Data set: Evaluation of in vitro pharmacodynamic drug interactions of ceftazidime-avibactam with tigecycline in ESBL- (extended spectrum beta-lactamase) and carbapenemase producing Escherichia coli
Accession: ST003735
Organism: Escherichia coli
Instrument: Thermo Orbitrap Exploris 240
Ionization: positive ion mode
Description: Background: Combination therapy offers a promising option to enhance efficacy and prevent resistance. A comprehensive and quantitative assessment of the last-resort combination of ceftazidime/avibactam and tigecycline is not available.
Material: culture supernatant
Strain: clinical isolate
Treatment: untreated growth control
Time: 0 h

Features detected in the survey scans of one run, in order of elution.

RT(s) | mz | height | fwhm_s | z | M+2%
658 | 260.1380 | 6.6e5 | 7 | - | -
659 | 90.0548 | 3.6e6 | 6 | - | -
659 | 84.0791 | 1.7e6 | 6 | - | -
659 | 244.1289 | 1.0e6 | 5 | - | -
659 | 228.4160 | 6.8e5 | 10 | - | -
659 | 277.1544 | 6.4e5 | 6 | - | -
659 | 538.2850 | 5.9e5 | 11 | - | -
660 | 243.1701 | 5.9e6 | 5 | 1 | -
660 | 261.1939 | 3.8e6 | 5 | - | -
660 | 129.1021 | 2.1e6 | 6 | - | -
660 | 519.3858 | 2.0e6 | 5 | - | -
660 | 84.0806 | 1.4e6 | 6 | - | -
660 | 502.2978 | 1.1e6 | 9 | - | -
660 | 65.0496 | 9.0e5 | 6 | - | -
660 | 84.0801 | 8.9e5 | 5 | - | -
660 | 282.1786 | 8.7e5 | 6 | - | -
660 | 228.4186 | 5.8e5 | 23 | - | -
660 | 788.4130 | 5.8e5 | 7 | - | -
661 | 177.0868 | 3.2e6 | 7 | 1 | -
661 | 299.0999 | 1.6e6 | 20 | 1 | -
661 | 361.7006 | 1.1e6 | 8 | 2 | -
661 | 416.1773 | 8.7e5 | 6 | - | -
662 | 217.1545 | 8.0e5 | 124 | - | -
663 | 528.3133 | 5.1e6 | 6 | 1 | 5
663 | 74.0599 | 1.6e6 | 41 | - | -
663 | 246.1811 | 9.7e5 | 6 | - | -
663 | 456.2085 | 8.8e5 | 15 | 1 | -
663 | 514.2977 | 8.8e5 | 10 | 1 | -
663 | 748.3720 | 6.5e5 | 7 | - | -
664 | 345.2493 | 6.8e6 | 6 | 1 | -
664 | 499.2981 | 3.9e6 | 7 | 1 | 6
664 | 260.1604 | 1.8e6 | 7 | 1 | -
664 | 488.3073 | 1.7e6 | 7 | 1 | -
664 | 189.1232 | 1.6e6 | 128 | - | -
664 | 415.1933 | 1.4e6 | 6 | 1 | -
664 | 610.2819 | 1.4e6 | 30 | 1 | -
664 | 203.1388 | 1.1e6 | 28 | - | -
664 | 737.3566 | 9.9e5 | 6 | 1 | -
664 | 442.2292 | 8.7e5 | 7 | - | -
664 | 201.0868 | 8.5e5 | 6 | - | -
664 | 472.2872 | 5.9e5 | 7 | - | -
665 | 118.0861 | 5.8e6 | 31 | - | -
665 | 409.2442 | 5.5e6 | 8 | 1 | -
665 | 70.0650 | 4.6e6 | 13 | - | -
665 | 150.0581 | 4.1e6 | 5 | - | -
665 | 72.0806 | 4.0e6 | 10 | - | -
665 | 343.2336 | 2.1e6 | 29 | 1 | -
665 | 612.3453 | 8.9e5 | 8 | 1 | -
665 | 584.2665 | 6.6e5 | 10 | 1 | -
666 | 90.0548 | 4.8e6 | 26 | - | -
666 | 331.2337 | 3.9e6 | 8 | 1 | -
666 | 458.2969 | 2.3e6 | 7 | 1 | -
666 | 362.1555 | 1.4e6 | 7 | 1 | -
666 | 60.0443 | 1.1e6 | 33 | - | -
666 | 116.0719 | 8.7e5 | 5 | - | -
666 | 189.0868 | 7.5e5 | 7 | - | -
666 | 388.1712 | 7.0e5 | 7 | - | -
666 | 302.1707 | 3.5e6 | 9 | 1 | -
666 | 485.3077 | 8.3e5 | 8 | 1 | -
666 | 368.1475 | 6.3e5 | 12 | - | -
667 | 319.1397 | 5.7e6 | 9 | 1 | -
667 | 354.1149 | 2.1e6 | 8 | 1 | 12
667 | 568.2717 | 7.6e5 | 16 | 1 | -
668 | 118.0861 | 5.9e6 | 5 | - | -
668 | 412.1711 | 5.3e6 | 7 | 1 | 3
668 | 446.7350 | 2.7e6 | 9 | 2 | -
668 | 120.0806 | 1.8e6 | 295 | - | -
668 | 343.1609 | 1.8e6 | 19 | 1 | -
668 | 499.2506 | 1.4e6 | 7 | 1 | -
668 | 324.1185 | 1.0e6 | 8 | 1 | -
668 | 543.2400 | 9.0e5 | 10 | 1 | -
668 | 354.1769 | 8.7e5 | 7 | 1 | -
669 | 618.3235 | 2.2e6 | 13 | 1 | -
669 | 446.2427 | 1.4e6 | 11 | 1 | 9
669 | 173.0919 | 8.6e5 | 8 | - | -
669 | 231.0973 | 6.6e5 | 13 | - | -
670 | 70.0650 | 4.7e6 | 6 | 1 | -
670 | 190.1184 | 3.1e6 | 7 | 1 | -
670 | 201.9837 | 1.3e6 | 7 | - | -
670 | 288.1902 | 6.8e5 | 11 | - | -
671 | 603.3338 | 1.8e6 | 15 | 1 | 8
671 | 390.2113 | 1.6e6 | 10 | 2 | -
671 | 389.2391 | 1.4e6 | 7 | 1 | -
671 | 332.3308 | 1.1e6 | 36 | 1 | -
672 | 288.2163 | 6.2e5 | 9 | - | -
673 | 375.2235 | 3.1e6 | 8 | 1 | -
673 | 274.2123 | 2.2e6 | 8 | 1 | -
674 | 289.2000 | 3.2e6 | 8 | 1 | 4
674 | 84.0806 | 6.7e5 | 11 | - | -
675 | 100.0756 | 1.0e6 | 74 | - | -
675 | 690.4019 | 7.6e5 | 8 | 1 | -
676 | 376.1711 | 3.1e6 | 8 | 1 | -
677 | 201.0868 | 4.3e6 | 7 | 1 | -
677 | 387.1872 | 1.3e6 | 13 | 1 | -
677 | 604.2816 | 1.1e6 | 8 | 1 | -
678 | 150.0581 | 4.2e6 | 18 | - | -
678 | 313.1742 | 2.9e6 | 8 | 2 | -
678 | 225.1232 | 1.1e6 | 12 | - | -
679 | 625.3406 | 5.6e6 | 9 | 1 | 5
679 | 342.1768 | 3.7e6 | 8 | 1 | -
